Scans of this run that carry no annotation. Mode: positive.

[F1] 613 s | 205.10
mz <- c(79.0493, 91.0527, 130.9229, 146.0621, 149.0220)
rel <- c(41, 11, 100, 28, 21)

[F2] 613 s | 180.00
mz <- c(91.0552, 92.0563, 108.0778, 121.0237)
rel <- c(100, 22, 48, 26)

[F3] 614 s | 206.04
mz <- c(73.0358)
rel <- c(100)

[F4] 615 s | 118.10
mz <- c(55.9338, 56.9427, 58.0648, 59.0741, 59.9276, 71.9290, 72.9371, 76.9319, 89.9385, 91.0562)
rel <- c(27, 6, 100, 25, 8, 43, 100, 17, 24, 5)

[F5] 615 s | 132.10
mz <- c(55.9356, 62.9281, 62.9835, 71.9305, 71.9409, 72.9367, 73.9375, 89.9390, 90.9030, 103.9533)
rel <- c(12, 45, 10, 33, 11, 100, 52, 8, 100, 17)

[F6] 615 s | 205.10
mz <- c(55.0175, 55.9369, 91.0562, 93.0770, 149.0198)
rel <- c(24, 12, 78, 32, 100)

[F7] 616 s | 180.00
mz <- c(120.9494)
rel <- c(100)

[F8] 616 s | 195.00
mz <- c(77.0404, 91.0528, 95.0519, 121.0669, 133.0750, 135.1133, 163.0678, 165.0693, 167.0790, 177.1266)
rel <- c(65, 64, 65, 49, 65, 52, 100, 57, 43, 45)

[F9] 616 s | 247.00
mz <- c(55.0526, 69.0686, 70.0623, 88.0769, 107.0873, 125.0973, 171.0993, 229.1458, 229.2374, 229.2534)
rel <- c(7, 5, 6, 7, 10, 24, 21, 100, 14, 7)

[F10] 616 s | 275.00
mz <- c(69.0710, 101.0551, 129.0926, 131.0854, 142.0798, 147.1046, 173.0717, 257.1191, 257.1593)
rel <- c(8, 10, 100, 17, 6, 44, 10, 23, 62)

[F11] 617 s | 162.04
mz <- c(55.9338, 57.9345, 70.0642, 72.0422, 73.0276, 116.0718, 134.0613)
rel <- c(5, 7, 17, 8, 100, 38, 8)

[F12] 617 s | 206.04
mz <- c(73.0310, 136.0709, 146.8908)
rel <- c(53, 72, 100)

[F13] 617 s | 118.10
mz <- c(55.9329, 56.9425, 57.8898, 58.0655, 59.0725, 71.9282, 72.0829, 72.9369, 76.9287, 89.9406)
rel <- c(25, 10, 5, 100, 23, 30, 6, 72, 4, 21)

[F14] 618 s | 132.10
mz <- c(55.9345, 56.9332, 62.9287, 62.9852, 71.9282, 72.9346, 73.9378, 89.9377, 90.9036, 90.9408)
rel <- c(26, 18, 51, 16, 32, 100, 64, 28, 71, 33)

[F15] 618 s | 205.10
mz <- c(93.0716, 118.0630, 146.0589, 149.0186, 149.0259)
rel <- c(40, 45, 100, 25, 76)

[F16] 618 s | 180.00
mz <- c(124.0764)
rel <- c(100)

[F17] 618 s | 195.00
mz <- c(67.0522, 79.0528, 95.0490, 105.0342, 121.0371, 121.0604, 159.1149, 163.0742, 167.0722, 177.1207)
rel <- c(30, 37, 36, 38, 20, 20, 35, 100, 24, 61)

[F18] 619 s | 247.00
mz <- c(87.0471, 115.0397, 124.0862, 135.1175, 143.0693, 153.1251, 171.1012, 229.1439, 229.1702, 229.1821)
rel <- c(10, 9, 5, 7, 7, 8, 25, 100, 9, 16)

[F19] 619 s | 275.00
mz <- c(123.0833, 163.0490, 172.8699, 185.9571, 200.8520, 229.1212, 257.1754)
rel <- c(61, 42, 43, 45, 47, 100, 53)

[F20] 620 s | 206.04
mz <- c(73.0279, 160.1010, 188.0795)
rel <- c(18, 40, 100)

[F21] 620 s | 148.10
mz <- c(61.9298)
rel <- c(100)

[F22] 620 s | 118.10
mz <- c(55.9334, 56.9429, 58.0647, 59.0720, 59.9308, 71.9292, 72.9371, 76.9336, 89.9391)
rel <- c(30, 4, 100, 36, 9, 34, 100, 14, 28)

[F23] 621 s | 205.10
mz <- c(56.9385, 93.0707, 130.9194, 149.0207)
rel <- c(15, 44, 35, 100)

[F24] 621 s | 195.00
mz <- c(77.0359, 107.0867, 119.0836, 121.0246, 121.0393, 139.0491, 163.0787, 177.0521, 177.0856, 177.1281)
rel <- c(37, 22, 23, 46, 92, 68, 100, 42, 76, 56)

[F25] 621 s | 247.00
mz <- c(70.0759, 76.0476, 121.1026, 124.0858, 125.0961, 145.1093, 171.1022, 229.1435, 229.1751, 229.2300)
rel <- c(5, 16, 7, 5, 25, 7, 11, 100, 28, 9)

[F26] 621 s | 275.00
mz <- c(151.0731, 152.0810)
rel <- c(100, 100)

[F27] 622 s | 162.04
mz <- c(70.0642, 73.0281, 113.9733, 116.0683, 116.0810, 144.0757)
rel <- c(12, 100, 8, 24, 6, 19)

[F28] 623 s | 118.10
mz <- c(55.9334, 56.9418, 58.0649, 59.0736, 59.9297, 61.9241, 71.9285, 72.9377, 76.9304, 89.9375)
rel <- c(32, 4, 100, 31, 6, 6, 32, 87, 5, 24)

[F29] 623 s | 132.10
mz <- c(55.9338, 62.9279, 71.9311, 72.9378, 73.9375, 89.9386, 90.9020, 90.9418, 103.9534, 113.9605)
rel <- c(50, 34, 42, 61, 61, 76, 100, 43, 43, 45)

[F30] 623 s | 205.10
mz <- c(130.9271, 133.1036, 149.0207)
rel <- c(19, 19, 100)

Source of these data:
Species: Mus musculus
Acquired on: ABI Sciex 5600 TripleTOF
This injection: treatment: none (chow diet); genotype: Ahr knockout (Ahr-/-); material: serum; chromatography: Reversed phase; ACQUITY UPLC BEH C18 (100 x 2.1mm,1.7um)
Data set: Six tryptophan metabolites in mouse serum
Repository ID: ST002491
